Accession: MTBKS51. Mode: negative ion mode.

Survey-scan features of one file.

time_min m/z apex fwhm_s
2.00 1547.468 1.2e2 4
2.00 450.052 8.4e2 3
2.00 1547.488 1.3e2 6
2.01 452.054 1.7e2 2
2.01 295.100 1.5e2 3
2.01 647.197 1.2e2 3
2.06 685.181 2.1e2 4
2.07 161.044 1.5e2 10
2.10 1079.321 1.5e2 6
2.10 645.181 1.2e2 4
2.11 1232.379 1.1e2 4
2.12 1385.904 1.0e2 4
2.12 1232.359 9.9e1 4
2.14 1385.426 1.3e2 6
2.23 500.140 1.1e2 2
2.26 785.039 1.7e2 6
2.26 784.047 1.6e2 6
2.26 1180.062 1.1e2 5
2.26 796.005 9.7e1 6
2.27 373.019 3.6e3 4
2.27 1544.111 1.2e2 3
2.27 1156.093 9.8e1 5
2.27 1252.025 8.9e1 3
2.27 1182.040 8.0e1 5
2.27 451.993 4.1e3 4
2.27 745.085 3.9e3 4
2.27 374.021 3.5e3 4
2.27 372.631 2.7e3 3
2.27 372.487 2.4e3 4
2.27 825.043 1.3e3 3
2.27 372.325 1.3e3 3
2.27 130.031 7.8e2 4
2.27 259.009 7.5e2 4
2.27 665.133 6.4e2 4
2.27 453.996 6.0e2 4
2.27 372.892 5.2e2 3
2.27 453.003 5.1e2 4
2.27 274.988 4.1e2 5
2.27 374.595 4.1e2 3
2.27 531.954 3.8e2 3
2.27 241.000 3.7e2 5
2.27 1118.142 3.6e2 3
2.27 373.607 2.4e2 3
2.27 290.983 2.1e2 4
2.27 1198.100 1.8e2 4
2.27 195.031 1.8e2 5
2.27 227.022 1.5e2 4
2.27 209.989 1.3e2 4
2.27 878.969 1.3e2 4
2.27 320.959 1.2e2 3
2.27 292.083 1.2e2 5
2.27 614.050 1.1e2 3
2.27 194.013 9.2e1 4
2.27 1278.057 8.4e1 3
2.27 260.017 8.1e1 5
2.27 1571.140 7.8e1 3
2.27 879.960 7.6e1 4
2.28 905.003 2.3e2 3
2.28 371.791 1.6e2 4
2.28 877.956 1.3e2 4
2.29 371.992 4.3e3 3
2.29 1172.056 1.1e3 5
2.29 1171.052 7.6e2 5
2.29 1142.101 1.4e2 5
2.29 376.052 8.4e1 4
2.29 1170.059 7.7e1 5
2.29 719.055 7.3e1 6
2.30 797.998 1.2e3 6
2.30 767.071 2.9e2 6
2.30 895.968 1.2e2 5
2.30 896.975 1.2e2 5
2.31 783.046 4.8e2 6
2.31 769.053 3.4e2 6
2.31 1284.221 8.0e1 2
2.32 718.043 2.5e2 7
2.32 909.154 2.4e2 2
2.32 911.157 8.6e1 3
2.33 536.108 1.1e2 3
2.37 555.168 8.0e1 3
2.38 418.084 1.6e2 3
2.39 465.072 4.7e2 3
2.39 466.066 4.2e2 3
2.40 481.056 8.4e1 4
2.41 224.055 1.5e2 3
2.42 509.046 7.4e1 4
2.44 342.093 4.0e2 4
2.44 736.093 3.3e2 2
2.44 357.088 1.2e2 3
2.44 707.146 1.1e2 3
2.44 395.008 9.9e1 3
2.44 440.007 9.4e1 3
2.44 349.019 8.5e1 2
2.44 683.177 7.8e1 3
2.45 343.091 2.1e2 3
2.45 698.078 9.4e1 3
2.46 303.072 2.7e2 4
2.50 309.114 7.2e2 3
2.51 310.122 1.4e2 3
2.56 548.252 7.3e1 3
2.57 164.069 1.5e2 3
2.58 479.037 3.5e2 4
2.58 338.084 3.5e2 2
2.58 463.047 3.0e2 4
2.58 176.035 1.1e2 3
2.58 147.044 7.9e1 3
2.59 406.024 1.2e3 3
2.59 477.023 2.5e2 4
2.59 422.023 1.7e2 3
2.66 341.093 8.6e1 3
2.68 374.054 4.9e2 3
2.70 833.294 8.6e1 5
2.71 833.285 1.0e2 5
2.75 380.155 1.0e2 3
2.77 138.054 7.7e1 4
2.80 555.169 8.2e1 5
2.81 504.081 1.0e2 4
2.86 479.081 1.6e3 3
2.87 480.080 1.6e3 3
2.87 414.085 3.2e2 3
2.87 577.001 2.5e2 3
2.87 482.085 1.3e2 3
2.87 1010.093 9.6e1 2
2.88 353.096 1.2e2 3
2.93 435.135 8.5e1 3
2.94 587.139 7.2e1 3
2.97 727.190 2.5e2 3
2.97 484.975 1.2e2 3
2.98 387.057 6.3e2 2
2.98 388.054 4.7e2 3
3.01 1153.418 1.3e2 5
3.02 1153.389 9.6e1 3
3.13 420.035 1.8e3 3
3.13 436.037 4.6e2 4
3.13 421.044 4.0e2 4
3.13 422.041 3.4e2 4
3.15 508.093 5.9e2 3
3.15 701.196 8.7e1 3
3.16 324.137 2.6e2 3
3.16 377.051 7.8e1 3
3.17 654.152 1.4e2 3
3.17 412.021 7.2e1 2
3.20 1473.515 8.5e1 4
3.21 285.057 5.4e2 4
3.22 371.095 1.8e2 3
3.27 514.157 9.0e1 3
3.31 343.065 1.6e2 3
3.31 551.172 9.3e1 3
3.33 569.187 7.5e1 4
3.37 591.019 3.4e2 5
3.37 1038.124 6.2e2 3
3.37 1534.230 2.6e2 3
3.37 1531.240 2.5e2 2
3.37 1011.169 8.0e1 2
3.38 492.045 5.6e3 4
3.38 494.089 4.8e3 3
3.38 492.773 3.2e3 3
3.38 985.207 2.1e3 2
3.38 492.620 1.4e3 2
3.38 428.098 1.4e3 3
3.38 572.059 6.0e2 2
3.38 492.432 3.2e2 2
3.38 496.107 3.0e2 4
3.38 429.107 2.9e2 4
3.38 430.103 2.1e2 2
3.38 1009.176 1.7e2 3
3.38 1136.099 9.8e1 3
3.39 290.983 1.1e2 4
3.40 940.159 7.3e2 3
3.40 993.074 2.5e2 3
3.40 860.207 1.5e2 3
3.40 1486.195 1.2e2 2
3.40 962.143 1.1e2 3
3.41 448.049 2.0e3 4
3.41 449.040 1.2e3 2
3.41 388.069 5.5e2 3
3.41 450.051 2.6e2 4
3.41 479.041 1.9e2 4
3.41 815.150 1.1e2 2
3.41 895.114 9.2e1 2
3.41 390.067 7.3e1 2
3.41 463.046 7.2e1 3
3.42 451.049 1.9e2 5
3.42 917.095 7.7e1 4
3.44 223.058 4.8e2 3
3.44 417.100 3.3e2 3
3.44 385.108 1.6e2 3
3.52 388.070 5.2e2 3
3.54 624.143 2.1e2 3
3.54 446.113 1.3e2 3
3.57 755.200 1.7e2 4
3.60 609.144 1.6e2 4
3.70 508.094 5.6e2 3
3.72 351.118 9.0e1 3
3.74 1133.311 7.2e1 5
3.75 739.197 6.5e3 3
3.75 838.130 2.7e2 3
3.75 837.165 1.3e2 3
3.75 792.112 1.2e2 3
3.75 775.178 1.0e2 2
3.75 793.119 1.0e2 3
3.75 802.205 7.4e1 3
3.75 1085.304 2.3e2 3
3.76 443.998 7.9e1 4
3.80 434.057 8.8e2 3
3.80 450.053 4.2e2 3
3.81 422.054 6.8e2 2
3.81 452.049 7.2e1 4
3.84 385.087 4.9e3 3
3.84 386.108 2.0e3 3
3.84 205.040 1.6e3 2
3.84 223.053 1.4e3 2
3.84 771.228 9.2e2 2
3.84 247.057 8.0e2 4
3.84 1210.265 7.0e2 3
3.84 387.121 4.2e2 3
3.84 206.054 3.5e2 4
3.84 265.070 3.1e2 4
3.84 769.213 2.8e2 4
3.84 1157.352 2.5e2 3
3.84 224.064 2.4e2 4
3.84 1597.391 1.6e2 3
3.84 607.168 1.5e2 4
3.84 520.985 8.7e1 2
3.84 874.152 8.4e1 5
3.84 1208.260 7.4e1 3
3.85 824.140 9.3e2 4
3.85 190.022 4.9e2 3
3.85 871.154 4.1e2 4
3.85 265.068 3.1e2 3
3.85 164.045 2.9e2 4
3.85 325.089 2.6e2 3
3.85 551.172 2.4e2 5
3.85 427.100 1.7e2 3
3.85 295.082 1.4e2 4
3.85 248.065 1.4e2 3
3.85 860.121 1.2e2 4
3.85 795.184 1.2e2 3
3.85 221.080 1.0e2 4
3.85 501.078 1.0e2 3
3.85 875.160 9.2e1 4
3.86 530.033 3.4e2 6
3.86 116.927 7.2e1 6
3.86 531.037 2.4e2 5
3.86 509.983 8.8e1 5
3.87 581.179 7.8e1 3
3.88 593.144 7.1e2 3
3.89 232.070 2.2e2 4
3.89 233.068 1.3e2 3
3.92 711.107 1.7e2 3
3.92 977.117 1.2e2 3
3.92 1009.059 8.9e1 3
3.92 511.055 8.0e1 5
3.92 478.048 2.4e3 2
3.92 479.055 1.8e3 3
3.92 873.158 8.1e2 3
3.92 509.052 3.5e2 4
3.92 493.058 3.3e2 4
3.92 480.067 2.8e2 4
3.92 575.980 2.6e2 4
3.92 861.166 2.2e2 4
3.92 1008.034 2.0e2 3
3.92 475.044 9.9e1 3
3.92 953.111 8.7e1 3
3.92 525.050 8.1e1 5
3.94 481.056 3.4e2 5
3.94 507.117 2.4e2 3
3.97 577.154 3.2e2 3
3.97 484.028 2.4e2 4
3.97 785.205 9.5e1 2
3.98 205.046 7.2e2 3
3.98 386.113 6.2e2 3
3.98 223.058 5.9e2 3
3.98 609.143 4.1e2 3
3.98 824.140 3.8e2 2
3.98 247.059 2.6e2 3
3.98 190.026 1.5e2 4
3.98 206.053 1.1e2 4
3.98 265.070 1.1e2 4
3.98 474.000 8.9e1 3
3.99 190.023 1.4e2 5
3.99 164.046 1.0e2 4
3.99 325.093 8.9e1 4
4.03 352.103 7.5e1 4
4.03 307.084 1.4e2 3
4.03 492.104 7.6e1 8
4.03 389.182 7.4e1 4
4.05 339.113 7.6e1 4
4.08 490.132 3.0e2 3
4.14 593.146 8.0e2 3
4.17 460.130 2.2e2 3
4.17 352.101 1.7e2 5
4.19 755.201 9.2e1 3
4.20 513.203 1.2e2 4
4.25 591.253 7.4e1 4
4.26 594.149 2.6e3 4
4.26 1187.307 4.6e2 3
4.26 692.065 2.8e2 4
4.26 693.070 2.4e2 4
4.26 646.058 2.3e2 4
4.26 647.062 1.4e2 4
4.27 402.086 3.8e2 3
4.27 322.090 2.9e2 3
4.27 968.185 9.4e1 3
4.27 447.089 9.3e1 2
4.28 915.275 2.2e2 3
4.30 420.033 1.1e2 4
4.30 235.116 9.5e1 3
4.36 739.207 8.4e1 4
4.39 385.182 1.1e2 3
4.41 402.087 2.3e2 3
4.45 739.203 1.5e2 4
4.48 635.159 8.2e1 3
4.50 423.185 1.8e2 4
4.51 480.059 1.1e3 4
4.51 479.058 7.6e2 4
4.52 477.045 3.7e3 3
4.52 446.039 1.2e3 4
4.52 478.059 1.1e3 4
4.52 447.047 9.2e2 4
4.52 547.985 7.9e1 3
4.52 448.065 1.9e3 4
4.52 575.975 1.6e2 4
4.52 451.073 7.9e1 2
4.52 546.998 7.7e1 2
4.53 464.068 4.7e2 5
4.56 510.052 1.2e2 3
4.57 431.187 5.9e2 3
4.57 530.105 2.8e2 4
4.58 931.247 4.5e2 4
4.61 577.118 7.2e3 2
4.61 578.151 3.9e3 4
4.61 1155.315 1.3e3 3
4.61 431.098 1.7e2 3
4.61 613.134 1.7e2 4
4.61 1208.232 1.5e2 3
4.61 640.150 1.3e2 4
4.61 603.601 1.0e2 4
4.61 116.928 8.9e1 6
4.61 1181.758 8.2e1 3
4.61 645.141 7.8e1 4
4.62 676.071 5.1e2 4
4.62 677.076 4.7e2 4
4.62 675.121 1.8e2 4
4.62 630.065 1.1e2 4
4.63 633.262 9.3e1 6
4.63 635.267 1.5e2 4
4.63 651.262 1.0e2 4
4.64 633.271 9.7e1 7
4.65 385.112 1.0e2 3
4.67 565.189 2.1e2 4
4.69 521.199 1.0e2 3
4.69 329.136 9.9e1 3
4.79 341.116 1.4e2 2
4.79 533.160 1.0e2 5
4.80 562.056 1.2e2 3
4.82 785.190 3.1e2 4
4.85 511.104 2.5e2 4
4.86 479.115 1.4e2 4
4.88 483.991 2.4e2 6
4.88 510.189 1.6e2 4
4.89 465.933 1.3e2 4
4.90 732.056 2.1e3 4
4.90 164.041 7.9e2 5
4.90 224.063 6.2e2 5
4.90 703.106 4.7e2 4
4.90 208.034 3.8e2 5
4.90 179.069 3.5e2 4
4.90 701.122 2.4e2 4
4.90 223.416 1.4e2 2
4.90 225.063 1.4e2 4
4.90 392.973 1.1e2 5
4.90 455.995 1.1e2 6
4.90 163.038 8.7e1 4
4.90 677.129 1.6e3 5
4.90 339.070 6.8e2 4
4.90 438.989 4.3e2 5
4.90 115.002 2.5e2 4
4.90 436.964 1.6e2 4
4.90 741.060 1.5e2 4
4.90 456.003 1.1e2 6
4.90 728.061 9.8e1 4
4.90 1073.136 7.8e1 5
4.91 133.013 5.0e2 4
4.91 427.100 4.2e2 7
4.91 730.049 4.1e2 5
4.91 149.022 1.7e2 5
4.91 222.052 1.6e2 5
4.91 517.130 1.5e2 4
4.91 165.051 1.2e2 5
4.91 717.080 1.1e2 3
4.91 440.967 1.1e2 5
4.91 1073.152 9.8e1 3
4.91 737.063 9.6e1 3
4.91 445.112 9.4e1 6
4.92 401.123 1.2e2 5
4.92 561.120 7.4e1 10
4.96 577.151 8.1e1 5
4.96 945.264 8.1e2 4
4.97 1285.350 1.7e2 4
4.98 701.111 9.2e1 4
